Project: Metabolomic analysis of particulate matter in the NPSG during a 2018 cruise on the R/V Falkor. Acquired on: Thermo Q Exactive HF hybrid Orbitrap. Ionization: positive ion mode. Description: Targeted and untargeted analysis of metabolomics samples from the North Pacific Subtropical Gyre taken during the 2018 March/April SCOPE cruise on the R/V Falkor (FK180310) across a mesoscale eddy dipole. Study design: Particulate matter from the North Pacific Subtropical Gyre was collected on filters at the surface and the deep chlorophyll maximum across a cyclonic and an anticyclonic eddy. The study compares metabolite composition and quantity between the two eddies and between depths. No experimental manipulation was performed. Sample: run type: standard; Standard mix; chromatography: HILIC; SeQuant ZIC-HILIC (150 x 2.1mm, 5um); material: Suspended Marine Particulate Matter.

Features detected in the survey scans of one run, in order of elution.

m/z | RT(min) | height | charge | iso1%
345.288 | 1.90 | 1.3e5 | - | -
344.281 | 1.90 | 7.3e4 | - | -
332.170 | 1.90 | 5.4e4 | - | -
286.165 | 1.90 | 5.0e4 | - | -
380.325 | 1.92 | 1.3e5 | - | -
424.351 | 1.92 | 6.0e4 | - | -
137.108 | 1.92 | 4.2e4 | - | -
283.175 | 1.93 | 1.6e5 | - | -
279.171 | 1.93 | 1.0e5 | - | -
149.096 | 1.93 | 9.6e4 | - | -
172.105 | 1.93 | 7.0e4 | - | -
178.123 | 1.93 | 5.2e4 | - | -
119.069 | 1.93 | 4.8e4 | - | -
376.197 | 1.93 | 4.7e4 | - | -
140.079 | 1.93 | 4.6e4 | - | -
331.175 | 1.93 | 4.4e4 | - | -
177.091 | 1.95 | 6.6e4 | - | -
172.133 | 1.95 | 6.4e4 | - | -
243.207 | 1.95 | 5.4e4 | - | -
424.254 | 1.95 | 5.2e4 | - | -
138.101 | 1.95 | 4.6e4 | - | -
244.191 | 1.96 | 2.1e5 | - | -
192.160 | 1.96 | 1.1e5 | - | -
232.100 | 1.96 | 5.5e4 | - | -
327.180 | 1.96 | 4.9e4 | - | -
126.091 | 1.96 | 4.9e4 | - | -
106.066 | 1.96 | 3.9e4 | - | -
119.016 | 1.98 | 1.1e5 | - | -
196.133 | 1.98 | 5.4e4 | - | -
554.166 | 1.99 | 1.2e5 | - | -
256.175 | 2.01 | 1.7e5 | - | -
188.958 | 2.01 | 5.2e4 | - | -
177.113 | 2.01 | 5.1e4 | - | -
184.105 | 2.01 | 4.7e4 | - | -
404.228 | 2.01 | 4.7e4 | - | -
422.275 | 2.01 | 4.0e4 | - | -
273.170 | 2.03 | 4.0e4 | - | -
97.040 | 2.03 | 3.9e4 | - | -
245.186 | 2.04 | 2.8e5 | - | -
211.133 | 2.04 | 2.7e5 | - | -
131.070 | 2.04 | 9.8e4 | - | -
143.107 | 2.04 | 6.0e4 | - | -
152.128 | 2.04 | 5.2e4 | - | -
256.264 | 2.04 | 4.8e4 | - | -
243.159 | 2.04 | 4.7e4 | - | -
240.123 | 2.04 | 4.4e4 | - | -
117.091 | 2.04 | 4.2e4 | - | -
173.129 | 2.04 | 4.0e4 | - | -
205.122 | 2.04 | 3.9e4 | - | -
89.060 | 2.06 | 5.0e4 | - | -
168.110 | 2.06 | 4.6e4 | - | -
357.191 | 2.06 | 4.4e4 | - | -
102.092 | 2.09 | 1.8e5 | - | -
223.046 | 2.09 | 4.7e4 | - | -
167.143 | 2.09 | 4.5e4 | - | -
376.197 | 2.09 | 4.3e4 | - | -
165.062 | 2.09 | 4.0e4 | - | -
311.073 | 2.10 | 8.2e4 | - | -
212.149 | 2.10 | 8.1e4 | - | -
175.112 | 2.10 | 5.7e4 | - | -
277.199 | 2.10 | 5.2e4 | - | -
214.144 | 2.10 | 5.0e4 | - | -
126.078 | 2.10 | 4.5e4 | - | -
302.196 | 2.12 | 2.6e5 | - | -
270.047 | 2.12 | 9.3e4 | - | -
206.043 | 2.12 | 5.8e4 | - | -
338.181 | 2.12 | 5.7e4 | - | -
568.203 | 2.12 | 5.1e4 | - | -
434.238 | 2.12 | 5.0e4 | - | -
329.158 | 2.12 | 5.0e4 | - | -
230.175 | 2.12 | 5.0e4 | - | -
122.105 | 2.13 | 4.4e4 | - | -
265.155 | 2.15 | 8.0e4 | - | -
167.118 | 2.15 | 4.8e4 | - | -
173.117 | 2.15 | 4.6e4 | - | -
392.265 | 2.15 | 4.2e4 | - | -
263.142 | 2.16 | 1.1e5 | - | -
520.182 | 2.16 | 9.4e4 | - | -
210.160 | 2.18 | 2.1e5 | - | -
357.254 | 2.18 | 1.7e5 | - | -
359.266 | 2.18 | 1.4e5 | - | -
187.144 | 2.18 | 1.2e5 | - | -
380.197 | 2.18 | 1.2e5 | - | -
199.108 | 2.18 | 1.1e5 | - | -
302.207 | 2.18 | 1.1e5 | - | -
169.050 | 2.18 | 1.0e5 | - | -
412.315 | 2.18 | 9.1e4 | - | -
168.102 | 2.18 | 7.8e4 | - | -
332.218 | 2.18 | 7.0e4 | - | -
207.102 | 2.18 | 6.6e4 | - | -
396.223 | 2.18 | 6.3e4 | - | -
362.254 | 2.18 | 5.3e4 | - | -
287.149 | 2.18 | 5.2e4 | - | -
225.123 | 2.18 | 5.2e4 | - | -
432.260 | 2.18 | 5.1e4 | - | -
142.123 | 2.18 | 4.7e4 | - | -
228.159 | 2.18 | 4.3e4 | - | -
308.170 | 2.20 | 2.4e5 | - | -
141.091 | 2.20 | 2.2e5 | - | -
165.091 | 2.20 | 2.0e5 | - | -
201.112 | 2.20 | 1.9e5 | - | -
125.096 | 2.20 | 1.9e5 | - | -
167.107 | 2.20 | 1.9e5 | - | -
199.097 | 2.20 | 1.8e5 | - | -
243.123 | 2.20 | 1.6e5 | - | -
181.086 | 2.20 | 1.4e5 | - | -
157.086 | 2.20 | 1.4e5 | - | -
185.117 | 2.20 | 1.3e5 | - | -
169.134 | 2.20 | 1.2e5 | - | -
352.197 | 2.20 | 1.1e5 | - | -
382.244 | 2.20 | 1.0e5 | - | -
245.139 | 2.20 | 9.7e4 | - | -
198.149 | 2.20 | 9.3e4 | - | -
364.197 | 2.20 | 9.3e4 | - | -
269.138 | 2.20 | 8.6e4 | - | -
306.155 | 2.20 | 8.5e4 | - | -
373.244 | 2.20 | 8.4e4 | - | -
340.197 | 2.20 | 8.2e4 | - | -
273.133 | 2.20 | 7.9e4 | - | -
244.118 | 2.20 | 7.9e4 | - | -
229.107 | 2.20 | 7.6e4 | - | -
227.092 | 2.20 | 7.5e4 | - | -
284.197 | 2.20 | 7.1e4 | - | -
147.080 | 2.20 | 7.0e4 | - | -
83.050 | 2.20 | 6.8e4 | - | -
316.285 | 2.20 | 6.1e4 | - | -
285.133 | 2.20 | 6.0e4 | - | -
143.070 | 2.20 | 6.0e4 | - | -
376.271 | 2.20 | 5.9e4 | - | -
292.139 | 2.20 | 5.8e4 | - | -
354.212 | 2.20 | 5.8e4 | - | -
137.060 | 2.20 | 5.6e4 | - | -
224.128 | 2.20 | 5.3e4 | - | -
208.097 | 2.20 | 5.1e4 | - | -
203.092 | 2.20 | 5.1e4 | - | -
137.071 | 2.20 | 5.0e4 | - | -
275.149 | 2.20 | 4.9e4 | - | -
259.154 | 2.20 | 4.1e4 | - | -
94.546 | 2.21 | 2.7e5 | - | -
127.075 | 2.21 | 2.2e5 | - | -
125.060 | 2.21 | 1.7e5 | - | -
264.144 | 2.21 | 1.7e5 | - | -
155.070 | 2.21 | 1.6e5 | - | -
194.085 | 2.21 | 1.6e5 | - | -
247.167 | 2.21 | 1.5e5 | - | -
167.071 | 2.21 | 1.2e5 | - | -
187.097 | 2.21 | 1.1e5 | - | -
151.075 | 2.21 | 1.1e5 | - | -
168.123 | 2.21 | 1.0e5 | - | -
154.086 | 2.21 | 9.7e4 | - | -
315.301 | 2.21 | 9.4e4 | - | -
232.118 | 2.21 | 8.5e4 | - | -
226.108 | 2.21 | 8.1e4 | - | -
300.192 | 2.21 | 7.4e4 | - | -
272.150 | 2.21 | 6.5e4 | - | -
199.133 | 2.21 | 6.4e4 | - | -
294.155 | 2.21 | 6.3e4 | - | -
216.123 | 2.21 | 5.9e4 | - | -
220.118 | 2.21 | 5.7e4 | - | -
226.144 | 2.21 | 5.6e4 | - | -
218.103 | 2.21 | 5.5e4 | - | -
297.188 | 2.21 | 5.5e4 | - | -
142.086 | 2.21 | 5.3e4 | - | -
107.050 | 2.21 | 4.9e4 | - | -
236.149 | 2.21 | 4.2e4 | - | -
112.076 | 2.23 | 2.3e5 | - | -
151.096 | 2.23 | 2.3e5 | - | -
185.081 | 2.23 | 1.9e5 | - | -
73.077 | 2.23 | 1.4e5 | - | -
228.123 | 2.23 | 9.5e4 | - | -
114.066 | 2.23 | 8.4e4 | - | -
211.144 | 2.23 | 7.7e4 | - | -
154.097 | 2.23 | 7.6e4 | - | -
112.087 | 2.23 | 7.3e4 | - | -
88.051 | 2.23 | 7.1e4 | - | -
210.113 | 2.23 | 6.7e4 | - | -
126.078 | 2.23 | 6.3e4 | - | -
173.081 | 2.23 | 6.1e4 | - | -
88.040 | 2.23 | 6.0e4 | - | -
89.060 | 2.23 | 5.6e4 | - | -
101.108 | 2.23 | 5.3e4 | - | -
168.113 | 2.23 | 4.6e4 | - | -
173.128 | 2.23 | 4.6e4 | - | -
214.107 | 2.23 | 4.6e4 | - | -
198.113 | 2.23 | 4.6e4 | - | -
153.055 | 2.24 | 1.6e5 | - | -
188.958 | 2.27 | 4.5e4 | - | -
124.038 | 2.32 | 8.3e4 | - | -
196.097 | 2.32 | 6.7e4 | - | -
136.076 | 2.32 | 5.0e4 | - | -
287.149 | 2.32 | 4.9e4 | - | -
114.055 | 2.32 | 4.7e4 | - | -
118.035 | 2.32 | 4.7e4 | - | -
158.027 | 2.32 | 4.6e4 | - | -
253.191 | 2.32 | 4.6e4 | - | -
181.026 | 2.33 | 5.2e4 | - | -
182.118 | 2.35 | 1.0e5 | - | -
156.102 | 2.35 | 8.5e4 | - | -
172.097 | 2.35 | 8.4e4 | - | -
153.074 | 2.35 | 8.3e4 | - | -
158.015 | 2.35 | 7.6e4 | - | -
200.128 | 2.35 | 5.6e4 | - | -
118.123 | 2.35 | 5.4e4 | - | -
188.092 | 2.35 | 4.8e4 | - | -
277.049 | 2.35 | 4.8e4 | - | -
184.029 | 2.35 | 4.5e4 | - | -
191.107 | 2.35 | 4.1e4 | - | -
239.175 | 2.36 | 2.5e5 | 1 | 17
313.000 | 2.36 | 1.7e5 | - | -
239.021 | 2.36 | 1.6e5 | - | -
171.065 | 2.36 | 1.6e5 | - | -
204.087 | 2.36 | 1.2e5 | - | -
225.207 | 2.36 | 1.2e5 | - | -
236.092 | 2.36 | 1.1e5 | - | -
140.004 | 2.36 | 1.1e5 | - | -
95.049 | 2.36 | 8.1e4 | - | -
102.022 | 2.36 | 8.1e4 | - | -
157.170 | 2.36 | 7.5e4 | - | -
101.026 | 2.36 | 6.6e4 | - | -
227.018 | 2.36 | 6.2e4 | - | -
401.144 | 2.36 | 5.8e4 | - | -
275.091 | 2.36 | 5.8e4 | - | -
186.160 | 2.36 | 5.4e4 | - | -
314.998 | 2.36 | 5.1e4 | - | -
148.097 | 2.36 | 4.8e4 | - | -
137.082 | 2.36 | 4.7e4 | - | -
318.166 | 2.36 | 4.6e4 | - | -
251.164 | 2.36 | 4.4e4 | - | -
181.108 | 2.36 | 4.4e4 | - | -
253.180 | 2.36 | 4.3e4 | - | -
259.118 | 2.36 | 4.2e4 | - | -
150.103 | 2.36 | 4.0e4 | - | -
172.181 | 2.36 | 4.0e4 | - | -
367.094 | 2.38 | 2.3e5 | - | -
130.086 | 2.38 | 1.9e5 | - | -
199.041 | 2.38 | 1.9e5 | - | -
197.008 | 2.38 | 1.3e5 | - | -
155.982 | 2.38 | 7.0e4 | - | -
241.019 | 2.38 | 7.0e4 | - | -
240.022 | 2.38 | 6.4e4 | - | -
165.062 | 2.38 | 6.3e4 | - | -
167.068 | 2.38 | 6.2e4 | - | -
418.170 | 2.38 | 4.8e4 | - | -
201.039 | 2.38 | 4.8e4 | - | -
95.546 | 2.38 | 4.8e4 | - | -
221.023 | 2.38 | 4.7e4 | - | -
184.097 | 2.38 | 4.3e4 | - | -
119.090 | 2.38 | 4.0e4 | - | -
548.078 | 2.39 | 9.7e4 | - | -
180.044 | 2.39 | 8.7e4 | - | -
64.016 | 2.39 | 6.0e4 | - | -
159.113 | 2.39 | 5.2e4 | - | -
165.063 | 2.39 | 5.0e4 | - | -
165.051 | 2.39 | 4.7e4 | - | -
259.008 | 2.39 | 4.4e4 | - | -
166.071 | 2.41 | 8.7e4 | - | -
168.044 | 2.41 | 6.8e4 | - | -
226.021 | 2.41 | 5.6e4 | - | -
137.065 | 2.41 | 4.2e4 | - | -
149.133 | 2.41 | 4.0e4 | - | -
119.069 | 2.43 | 5.3e4 | - | -
143.067 | 2.44 | 8.9e4 | - | -
138.055 | 2.44 | 4.6e4 | - | -
285.030 | 2.46 | 1.4e5 | - | -
300.102 | 2.46 | 7.7e4 | - | -
234.098 | 2.46 | 6.1e4 | - | -
200.042 | 2.46 | 5.1e4 | - | -
85.077 | 2.46 | 4.3e4 | - | -
163.033 | 2.47 | 5.7e4 | - | -
175.112 | 2.47 | 3.9e4 | - | -
299.062 | 2.49 | 6.0e4 | - | -
286.165 | 2.49 | 4.1e4 | - | -
111.039 | 2.50 | 4.2e4 | - | -
261.116 | 2.53 | 1.7e5 | - | -
191.107 | 2.53 | 4.0e4 | - | -
286.070 | 2.56 | 1.7e5 | - | -
95.049 | 2.56 | 7.4e4 | - | -
190.033 | 2.56 | 4.4e4 | - | -
189.113 | 2.56 | 4.4e4 | - | -
243.097 | 2.58 | 1.0e5 | - | -
288.067 | 2.58 | 6.2e4 | - | -
129.066 | 2.58 | 4.8e4 | - | -
305.059 | 2.59 | 6.5e4 | - | -
347.120 | 2.59 | 5.1e4 | - | -
324.104 | 2.59 | 4.9e4 | - | -
404.264 | 2.59 | 4.6e4 | - | -
207.124 | 2.59 | 4.0e4 | - | -
306.093 | 2.61 | 1.8e5 | 1 | 28
81.034 | 2.63 | 5.0e4 | - | -
137.082 | 2.63 | 4.6e4 | - | -
264.181 | 2.63 | 4.4e4 | - | -
90.055 | 2.63 | 4.2e4 | - | -
295.190 | 2.63 | 4.1e4 | - | -
158.081 | 2.63 | 3.9e4 | - | -
79.022 | 2.66 | 6.9e4 | - | -
117.055 | 2.66 | 6.8e4 | - | -
241.004 | 2.66 | 6.8e4 | - | -
96.045 | 2.66 | 4.9e4 | - | -
340.197 | 2.66 | 4.1e4 | - | -
331.175 | 2.67 | 4.3e4 | - | -
223.097 | 2.67 | 4.0e4 | - | -
126.091 | 2.67 | 3.9e4 | - | -
122.547 | 2.70 | 5.0e4 | - | -
198.149 | 2.72 | 4.3e4 | - | -
344.207 | 2.72 | 3.8e4 | - | -
265.079 | 2.73 | 5.4e4 | - | -
127.061 | 2.73 | 4.5e4 | - | -
142.123 | 2.73 | 4.3e4 | - | -
177.040 | 2.75 | 1.3e5 | - | -
168.096 | 2.75 | 9.6e4 | - | -
404.228 | 2.75 | 4.6e4 | - | -
255.065 | 2.75 | 4.4e4 | - | -
274.201 | 2.75 | 3.9e4 | - | -
88.040 | 2.76 | 4.3e4 | - | -
362.181 | 2.76 | 4.1e4 | - | -
253.108 | 2.79 | 1.0e5 | - | -
95.049 | 2.79 | 6.2e4 | - | -
235.098 | 2.79 | 5.4e4 | - | -
131.075 | 2.79 | 5.1e4 | - | -
357.191 | 2.79 | 4.8e4 | - | -
422.275 | 2.79 | 4.3e4 | - | -
167.047 | 2.79 | 4.0e4 | - | -
124.059 | 2.81 | 4.7e4 | - | -
72.081 | 2.82 | 1.8e5 | - | -
83.050 | 2.82 | 4.1e4 | - | -
97.040 | 2.84 | 1.3e5 | - | -
112.062 | 2.84 | 4.9e4 | - | -
177.114 | 2.85 | 3.9e4 | - | -
107.061 | 2.85 | 3.8e4 | - | -
167.154 | 2.87 | 5.4e4 | - | -
450.270 | 2.87 | 5.3e4 | - | -
150.103 | 2.87 | 4.6e4 | - | -
154.123 | 2.89 | 5.1e4 | - | -
167.143 | 2.89 | 4.0e4 | - | -
95.049 | 2.92 | 7.2e4 | - | -
158.027 | 2.92 | 4.7e4 | - | -
394.207 | 2.92 | 4.5e4 | - | -
225.148 | 2.93 | 5.5e4 | - | -
107.050 | 2.93 | 4.1e4 | - | -
331.175 | 2.95 | 4.1e4 | - | -
162.103 | 2.95 | 3.9e4 | - | -
94.546 | 2.96 | 2.5e5 | - | -
335.189 | 2.96 | 4.7e4 | - | -
196.133 | 2.96 | 4.6e4 | - | -
87.092 | 2.98 | 2.3e5 | - | -
73.077 | 2.98 | 9.6e4 | - | -
205.035 | 2.98 | 7.8e4 | - | -
114.066 | 2.98 | 6.0e4 | - | -
181.108 | 2.98 | 4.7e4 | - | -
289.165 | 2.98 | 4.4e4 | - | -
143.070 | 2.99 | 5.4e4 | - | -
376.196 | 2.99 | 5.3e4 | - | -
287.149 | 3.01 | 4.8e4 | - | -
354.212 | 3.01 | 4.6e4 | - | -
64.016 | 3.01 | 4.3e4 | - | -
165.063 | 3.02 | 5.3e4 | - | -
113.096 | 3.02 | 5.2e4 | - | -
142.123 | 3.02 | 4.9e4 | - | -
434.275 | 3.02 | 4.0e4 | - | -
234.077 | 3.04 | 5.1e4 | - | -
404.228 | 3.04 | 4.8e4 | - | -
154.098 | 3.04 | 4.7e4 | - | -
266.160 | 3.05 | 6.2e4 | - | -
111.039 | 3.05 | 5.5e4 | - | -
175.098 | 3.05 | 5.4e4 | - | -
251.164 | 3.05 | 4.9e4 | - | -
397.973 | 3.07 | 7.7e4 | - | -
438.270 | 3.07 | 7.0e4 | - | -
152.057 | 3.07 | 6.9e4 | - | -
315.180 | 3.07 | 6.5e4 | - | -
153.102 | 3.07 | 5.7e4 | - | -
272.149 | 3.07 | 5.3e4 | - | -
150.077 | 3.07 | 5.1e4 | - | -
340.107 | 3.08 | 1.2e5 | - | -
366.212 | 3.08 | 1.0e5 | - | -
210.899 | 3.08 | 7.0e4 | - | -
165.127 | 3.08 | 6.1e4 | - | -
339.874 | 3.08 | 6.0e4 | - | -
232.119 | 3.08 | 5.0e4 | - | -
191.107 | 3.08 | 4.8e4 | - | -
253.180 | 3.08 | 4.5e4 | - | -
196.885 | 3.10 | 8.2e4 | - | -
500.922 | 3.10 | 6.9e4 | - | -
299.149 | 3.10 | 6.6e4 | - | -
256.264 | 3.10 | 6.3e4 | - | -
112.084 | 3.10 | 6.2e4 | - | -
264.181 | 3.10 | 6.1e4 | - | -
390.212 | 3.10 | 5.6e4 | - | -
221.117 | 3.10 | 5.5e4 | - | -
297.170 | 3.10 | 5.5e4 | - | -
105.045 | 3.10 | 5.4e4 | - | -
313.143 | 3.10 | 5.3e4 | - | -
314.908 | 3.10 | 5.1e4 | - | -
450.270 | 3.10 | 5.0e4 | - | -
346.186 | 3.10 | 4.8e4 | - | -
411.989 | 3.11 | 2.6e5 | - | -
328.842 | 3.11 | 2.2e5 | - | -
458.883 | 3.11 | 1.8e5 | - | -
547.816 | 3.11 | 1.4e5 | - | -
413.987 | 3.11 | 1.3e5 | - | -
